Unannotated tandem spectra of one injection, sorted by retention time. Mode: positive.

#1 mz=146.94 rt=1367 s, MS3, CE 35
130.026/100

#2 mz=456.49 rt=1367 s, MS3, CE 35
235.129/4;371.362/3;379.061/3;387.816/9;388.503/3;433.464/3;438.784/13;447.518/100;448.411/5

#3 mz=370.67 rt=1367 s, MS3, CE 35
180.929/3;327.771/5;336.162/7;336.982/100;342.219/29;343.039/32;346.214/8;362.812/3;364.342/5

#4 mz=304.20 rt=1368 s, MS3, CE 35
111.970/3;114.994/2;115.995/3;140.012/2;157.057/12;157.979/3;172.109/4;175.160/43;226.180/4;244.155/5;245.127/17;252.162/9;268.227/4;269.109/8;270.071/4;286.234/69;287.197/100

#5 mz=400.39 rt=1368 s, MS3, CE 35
226.092/4;241.219/82;251.864/5;269.058/77;286.165/3;287.236/100;382.435/9;383.142/3

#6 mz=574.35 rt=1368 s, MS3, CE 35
195.104/3;212.020/10;216.172/11;263.988/3;276.177/31;281.053/12;299.127/14;313.288/4;345.287/8;363.311/18;392.181/5;409.232/16;410.179/7;427.317/50;445.508/5;460.323/28;538.294/4;539.369/6;556.390/100;557.426/67

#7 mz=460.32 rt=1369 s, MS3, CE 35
185.010/7;216.165/16;226.214/5;251.379/2;257.418/2;259.212/7;276.126/44;277.065/2;295.271/6;313.193/100;328.280/3;331.454/6;345.239/9;355.211/17;363.281/13;373.209/9;407.268/3;412.395/12;424.231/25;425.116/6;441.746/3;442.377/49;443.266/6

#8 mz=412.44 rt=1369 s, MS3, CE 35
156.052/4;269.340/2;270.154/12;333.149/5;333.892/2;338.453/3;342.289/3;343.706/5;347.924/4;355.842/13;380.877/3;389.371/14;394.649/8;398.304/7;399.018/4;403.502/100;404.387/3

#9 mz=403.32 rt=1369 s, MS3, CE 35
155.995/3;310.295/3;321.435/5;325.018/10;325.741/3;330.171/3;333.917/8;338.852/15;346.853/58;365.040/5;380.666/15;385.512/2;386.303/11;389.412/100;394.561/65;395.313/4

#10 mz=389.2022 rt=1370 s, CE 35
130.043/2;146.964/15;353.182/3;371.184/100

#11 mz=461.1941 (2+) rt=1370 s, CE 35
403.509/10;412.435/100;452.294/4;766.413/3

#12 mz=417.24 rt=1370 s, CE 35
140.059/2;157.055/10;199.125/2;227.118/4;241.246/9;243.109/4;269.114/11;286.213/40;287.171/17;304.188/100;358.120/5;381.313/8;399.466/11;400.311/89;408.136/5

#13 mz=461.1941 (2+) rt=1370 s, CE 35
377.932/2;403.511/10;412.340/100;412.942/36;452.421/4;554.465/3;766.404/3

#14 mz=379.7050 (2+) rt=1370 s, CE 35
156.981/7;185.001/18;287.695/14;299.207/15;370.882/5;460.280/36;574.378/100;575.409/6;611.334/6;698.475/5

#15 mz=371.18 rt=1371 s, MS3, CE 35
130.003/15;147.018/100;225.118/8;353.176/42;354.097/10

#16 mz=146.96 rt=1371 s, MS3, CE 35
129.942/100

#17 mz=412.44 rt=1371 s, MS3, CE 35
156.066/5;269.013/4;270.079/11;277.830/2;333.251/6;342.134/4;343.872/4;347.818/5;355.773/9;356.393/2;382.669/3;389.502/8;394.672/6;398.314/9;403.497/100;404.359/2

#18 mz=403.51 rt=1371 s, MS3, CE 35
180.105/2;190.196/2;224.156/5;251.271/12;260.881/2;274.411/5;286.209/10;311.713/6;316.746/5;324.926/15;330.251/8;338.754/24;346.730/35;347.330/18;361.169/5;363.476/3;371.909/5;375.494/4;376.963/5;380.549/15;381.368/5;382.641/5;386.345/3;389.304/100;390.068/3;394.298/40;394.906/17

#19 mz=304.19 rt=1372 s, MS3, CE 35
111.849/3;157.037/6;158.156/5;175.169/40;226.300/2;241.104/3;244.453/3;245.173/16;252.063/7;268.239/7;269.210/14;270.117/9;286.262/56;287.286/100

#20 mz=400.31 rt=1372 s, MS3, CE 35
226.126/4;241.170/63;252.118/4;269.154/48;287.170/100;382.441/11;383.354/8

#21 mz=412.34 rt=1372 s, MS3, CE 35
156.032/3;269.097/3;270.165/10;333.210/3;342.171/3;343.890/5;347.967/3;355.904/13;389.276/8;389.960/5;394.477/5;398.158/8;399.104/4;403.502/100;404.372/3

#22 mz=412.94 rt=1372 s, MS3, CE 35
156.037/5;270.127/9;324.866/2;333.170/5;334.104/3;342.945/2;343.875/5;356.005/14;381.177/3;389.467/9;394.329/3;395.343/3;398.444/13;403.595/100;404.364/9

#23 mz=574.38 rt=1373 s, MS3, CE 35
195.004/3;198.158/2;212.160/7;216.045/10;264.133/3;276.239/31;281.132/10;299.128/10;313.239/4;345.242/5;363.292/19;374.024/4;375.306/3;392.325/12;409.209/15;410.136/7;427.341/47;460.300/25;498.488/2;538.402/2;539.452/2;556.388/100;557.425/61

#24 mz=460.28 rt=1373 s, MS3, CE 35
185.017/6;216.093/6;226.092/4;257.032/2;268.410/2;276.187/42;277.129/2;278.420/2;295.222/15;313.220/100;327.607/3;328.328/3;331.315/3;343.525/3;345.105/4;355.224/10;363.281/11;373.118/12;412.156/6;424.258/32;442.278/44

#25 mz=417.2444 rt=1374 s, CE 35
157.023/10;199.130/3;227.046/6;241.153/8;243.225/3;269.125/15;286.227/41;287.174/17;304.207/100;358.277/7;381.322/6;399.237/7;400.305/94;408.262/3

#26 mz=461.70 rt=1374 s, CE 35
377.853/3;403.497/7;412.487/100;413.344/4;452.447/4

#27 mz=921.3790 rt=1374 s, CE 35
754.600/4;766.412/4;784.401/2;805.500/2;823.486/100;903.439/4

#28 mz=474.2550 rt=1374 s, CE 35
211.039/3;229.152/26;246.080/100;262.104/4;295.966/3;324.074/25;327.206/2;342.093/74;424.750/15;438.242/9;439.267/11;456.186/73;457.238/14;465.076/3

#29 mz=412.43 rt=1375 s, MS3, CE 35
156.023/4;270.061/15;333.381/5;338.556/2;342.123/3;343.862/9;347.531/3;355.739/8;356.366/3;389.425/8;394.555/4;398.296/16;403.457/100;404.382/3

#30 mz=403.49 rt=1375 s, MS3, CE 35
204.299/6;213.171/4;251.457/4;260.053/5;260.933/3;277.923/6;289.473/3;315.860/10;316.769/5;325.142/36;330.554/13;334.739/4;338.569/26;339.317/6;346.943/61;360.125/5;360.891/7;363.349/4;364.838/3;367.158/12;373.333/3;380.297/6;380.953/20;385.393/9;389.397/98;390.124/10;394.306/100;394.962/30

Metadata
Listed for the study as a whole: food metagenome, blank sample
Acquired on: LTQ-FT (Thermo Fisher Scientific)
Run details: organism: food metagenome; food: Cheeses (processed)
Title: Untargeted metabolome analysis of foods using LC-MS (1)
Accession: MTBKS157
